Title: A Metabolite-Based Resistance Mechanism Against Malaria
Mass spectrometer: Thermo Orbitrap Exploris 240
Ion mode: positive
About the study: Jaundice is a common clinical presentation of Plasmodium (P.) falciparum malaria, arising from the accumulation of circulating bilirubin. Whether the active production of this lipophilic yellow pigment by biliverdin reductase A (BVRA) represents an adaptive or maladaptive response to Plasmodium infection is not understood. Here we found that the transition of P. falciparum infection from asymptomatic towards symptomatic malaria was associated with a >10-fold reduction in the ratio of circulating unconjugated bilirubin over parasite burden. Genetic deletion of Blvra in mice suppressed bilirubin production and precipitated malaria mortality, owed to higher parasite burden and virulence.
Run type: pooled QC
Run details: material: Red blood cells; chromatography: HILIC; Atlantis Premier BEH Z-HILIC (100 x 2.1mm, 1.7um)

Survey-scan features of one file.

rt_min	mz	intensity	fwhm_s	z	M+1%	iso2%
13.71	133.0929	5.9e4	6	-	-	-
13.71	841.2226	5.3e4	12	-	-	-
13.71	675.8667	5.2e4	6	2	55	-
13.71	287.9913	4.2e4	10	-	-	-
13.71	232.1654	4.1e4	9	-	-	-
13.72	175.1187	2.6e5	6	1	9	-
13.72	147.1621	1.4e5	6	-	-	-
13.72	235.0221	8.3e4	8	-	-	-
13.72	420.0809	7.9e4	6	-	-	-
13.72	174.1599	7.3e4	9	-	-	-
13.72	275.0377	6.1e4	8	-	-	-
13.72	286.9934	5.6e4	11	-	-	-
13.72	233.0784	4.3e4	10	-	-	-
13.74	357.2163	4.0e5	4	-	-	-
13.74	203.2228	3.0e5	5	1	9	-
13.74	129.1385	2.5e5	6	-	-	-
13.74	134.0940	1.3e5	6	-	-	-
13.74	265.1868	1.2e5	5	-	-	-
13.74	321.1064	1.1e5	6	-	-	-
13.74	218.1861	9.9e4	5	-	-	-
13.74	138.1138	9.3e4	6	-	-	-
13.74	483.1223	8.4e4	6	-	-	-
13.74	236.0200	8.2e4	7	-	-	-
13.74	322.1043	8.1e4	6	-	-	-
13.74	373.0144	6.1e4	10	-	-	-
13.74	385.1455	5.6e4	6	-	-	-
13.74	401.1105	5.5e4	6	-	-	-
13.74	155.0789	5.3e4	8	-	-	-
13.74	441.0650	4.6e4	6	-	-	-
13.74	323.1018	4.4e4	6	-	-	-
13.74	485.0708	4.0e4	6	-	-	-
13.75	112.1119	7.8e4	6	-	-	-
13.75	177.0609	6.5e4	6	-	-	-
13.75	258.0759	4.4e4	6	-	-	-
13.75	232.0139	4.1e4	6	-	-	-
13.75	121.0872	3.8e4	7	-	-	-
13.77	217.0493	4.4e4	7	-	-	-
13.78	146.1674	1.4e5	5	-	-	-
13.78	184.0761	4.1e4	7	-	-	-
13.81	118.0861	4.1e5	20	-	-	-
13.81	194.1173	3.8e5	7	-	-	-
13.81	374.3008	1.1e5	31	1	21	-
13.81	272.2330	4.6e4	24	-	-	-
13.88	206.0550	5.1e4	56	-	-	-
13.89	347.1669	9.5e4	6	-	-	-
13.91	194.1173	3.9e5	9	-	-	-
13.92	505.1528	5.7e4	7	1	23	-
13.92	388.3165	3.9e4	59	-	-	-
13.95	335.1921	1.6e5	6	1	12	-
13.95	204.2068	5.3e4	14	-	-	-
13.98	324.0587	1.1e5	6	-	-	-
13.98	469.0490	4.2e4	6	-	-	-
14.01	167.0126	3.4e5	21	-	-	-
14.05	194.1172	3.8e5	22	-	-	-
14.08	625.1145	5.2e4	7	-	-	-
14.09	608.0878	2.8e5	8	1	18	5
14.09	630.0697	5.7e4	8	-	-	-
14.09	204.0863	4.5e4	9	-	-	-
14.14	799.2108	3.9e4	14	-	-	-
14.15	291.1295	5.2e4	6	-	-	-
14.17	319.1606	2.0e5	6	1	14	-
14.17	799.4216	3.9e4	10	-	-	-
14.20	462.1937	4.0e4	6	-	-	-
14.25	167.0125	3.6e5	209	-	-	-
14.25	441.1102	4.7e4	7	-	-	-
14.25	843.7786	4.4e4	11	-	-	-
14.32	841.1105	4.3e4	5	-	-	-
14.34	890.7644	6.8e4	8	-	-	-
14.34	797.0008	3.8e4	3	-	-	-
14.35	718.0107	1.0e5	9	1	28	-
14.37	890.9415	4.2e4	8	-	-	-
14.38	687.0815	7.7e4	9	1	27	-
14.38	261.0367	7.1e4	19	-	-	-
14.38	480.2608	6.2e4	9	2	47	-
14.38	841.2215	4.7e4	7	-	-	-
14.41	124.0391	4.9e4	34	-	-	-
14.43	234.1445	7.3e4	6	-	-	-
14.43	225.0156	4.5e4	20	-	-	-
14.43	841.5001	4.1e4	11	-	-	-
14.49	309.1653	3.3e5	9	1	15	-
14.49	841.2779	7.5e4	4	-	-	-
14.51	893.2356	4.0e4	12	-	-	-
14.52	759.4019	4.7e4	6	-	-	-
14.54	841.1669	6.4e4	11	-	-	-
14.54	799.2647	6.1e4	6	-	-	-
14.54	797.1587	4.2e4	13	-	-	-
14.54	797.0537	4.1e4	19	-	-	-
14.55	590.8139	3.8e4	15	-	-	-
14.58	796.9476	5.4e4	6	-	-	-
14.58	245.2333	4.2e4	30	-	-	-
14.58	843.7222	4.1e4	31	-	-	-
14.61	890.5879	4.7e4	3	-	-	-
14.61	890.8236	4.5e4	8	-	-	-
14.64	843.8352	5.3e4	15	-	-	-
14.66	799.3170	4.5e4	4	-	-	-
14.69	799.3694	5.4e4	19	-	-	-
14.71	843.8893	4.9e4	7	-	-	-
14.72	342.1390	4.0e4	6	-	-	-
14.74	843.7785	4.8e4	10	-	-	-
14.75	797.2639	5.3e4	3	-	-	-
14.77	427.0946	4.0e5	6	1	13	10
14.77	431.1017	2.7e5	6	1	12	9
14.77	449.0765	4.5e4	6	-	-	-
14.77	759.6030	3.9e4	3	-	-	-
14.77	759.5522	3.7e4	32	-	-	-
14.78	890.8232	8.0e4	5	-	-	-
14.78	453.0837	3.8e4	6	-	-	-
14.81	562.3030	4.1e4	15	-	-	-
14.84	799.1052	4.5e4	16	-	-	-
14.88	759.3515	4.7e4	10	-	-	-
14.88	799.4222	4.5e4	5	-	-	-
14.88	797.3694	4.0e4	9	-	-	-
14.89	194.1172	3.4e5	20	-	-	-
14.91	212.0428	4.6e4	40	-	-	-
14.92	723.3354	3.8e4	5	-	-	-
14.94	841.1108	7.1e4	8	-	-	-
14.98	395.1225	5.7e4	6	-	-	-
14.98	799.5803	5.0e4	5	-	-	-
14.98	757.0994	3.9e4	6	-	-	-
15.00	846.1644	4.3e4	18	-	-	-
15.05	350.0150	7.8e4	12	-	-	-
15.05	843.9451	5.0e4	7	-	-	-
15.06	173.0782	4.7e4	122	-	-	-
15.06	759.3006	4.6e4	9	-	-	-
15.09	841.1665	7.9e4	10	-	-	-
15.11	194.1172	3.4e5	5	-	-	-
15.12	347.2285	5.2e4	11	-	-	-
15.15	319.0719	1.0e5	44	-	-	-
15.17	723.3351	3.7e4	6	-	-	-
15.17	891.0571	3.7e4	9	-	-	-
15.20	375.3212	1.5e5	118	-	-	-
15.20	779.2442	4.1e4	24	-	-	-
15.21	757.3013	5.0e4	9	-	-	-
15.21	893.2953	5.0e4	8	-	-	-
15.21	893.0578	4.7e4	7	-	-	-
15.21	757.4509	3.8e4	14	-	-	-
15.23	797.0533	9.0e4	7	-	-	-
15.23	143.9966	5.5e4	120	-	-	-
15.23	723.3829	4.1e4	11	-	-	-
15.24	422.0355	1.3e5	8	-	-	-
15.24	589.0434	1.3e5	8	1	24	-
15.24	273.2534	5.5e4	117	-	-	-
15.24	567.0614	4.5e4	9	-	-	-
15.26	405.0089	3.1e5	8	1	11	-
15.26	217.1907	4.3e4	115	-	-	-
15.28	125.9860	2.5e5	401	-	-	-
15.29	798.5258	3.8e4	13	-	-	-
15.29	841.6686	3.7e4	14	-	-	-
15.31	194.1172	3.6e5	12	-	-	-
15.31	293.1892	5.9e4	8	2	33	-
15.31	799.6340	3.7e4	19	-	-	-
15.32	800.2084	3.7e4	7	-	-	-
15.34	841.1669	9.0e4	6	-	-	-
15.34	708.5105	3.9e4	110	-	-	-
15.34	846.8292	3.8e4	11	-	-	-
15.38	194.1172	3.6e5	5	-	-	-
15.40	798.3168	3.9e4	14	-	-	-
15.42	162.9672	6.2e4	183	-	-	-
15.42	74.0981	5.5e4	17	-	-	-
15.42	844.4399	4.7e4	6	-	-	-
15.43	843.8890	5.3e4	16	-	-	-
15.43	800.0506	5.2e4	3	-	-	-
15.43	846.7191	4.2e4	6	-	-	-
15.45	759.6513	5.7e4	5	-	-	-
15.45	196.1540	3.8e4	113	-	-	-
15.46	714.8928	3.9e4	24	-	-	-
15.48	194.1172	3.5e5	6	-	-	-
15.48	74.0970	1.7e5	7	-	-	-
15.48	799.3172	1.1e5	4	-	-	-
15.51	158.9611	4.7e4	78	-	-	-
15.52	797.3695	6.1e4	14	-	-	-
15.52	714.9754	5.5e4	9	-	-	-
15.52	840.3875	3.8e4	18	-	-	-
15.52	841.6674	3.8e4	10	-	-	-
15.55	843.3876	6.7e4	16	1	42	-
15.55	757.3015	4.2e4	11	-	-	-
15.57	890.4701	4.8e4	16	-	-	-
15.59	842.9426	3.8e4	5	-	-	-
15.59	800.1030	3.7e4	8	-	-	-
15.60	759.4018	8.9e4	5	-	-	-
15.60	893.4119	6.4e4	7	-	-	-
15.60	843.0549	4.0e4	6	-	-	-
15.62	321.6998	2.5e5	7	2	27	-
15.62	757.1003	5.5e4	8	-	-	-
15.63	844.4972	4.5e4	6	-	-	-
15.68	68.1290	8.2e4	5	-	-	-
15.69	846.0638	4.7e4	12	-	-	-
15.69	844.6641	4.7e4	11	-	-	-
15.69	896.6427	3.8e4	7	-	-	-
15.71	841.2224	2.4e5	8	-	-	-
15.71	487.2125	1.0e5	6	-	-	-
15.71	842.8878	5.3e4	6	-	-	-
15.73	68.1290	2.8e5	4	-	-	-
15.73	757.4509	9.0e4	6	-	-	-
15.73	844.4971	6.9e4	16	-	-	-
15.73	657.1225	5.3e4	7	-	-	-
15.73	100.0755	3.8e4	216	-	-	-
15.74	194.1172	3.4e5	19	-	-	-
15.74	298.1868	2.5e5	11	-	-	-
15.74	799.2116	2.1e5	10	-	-	-
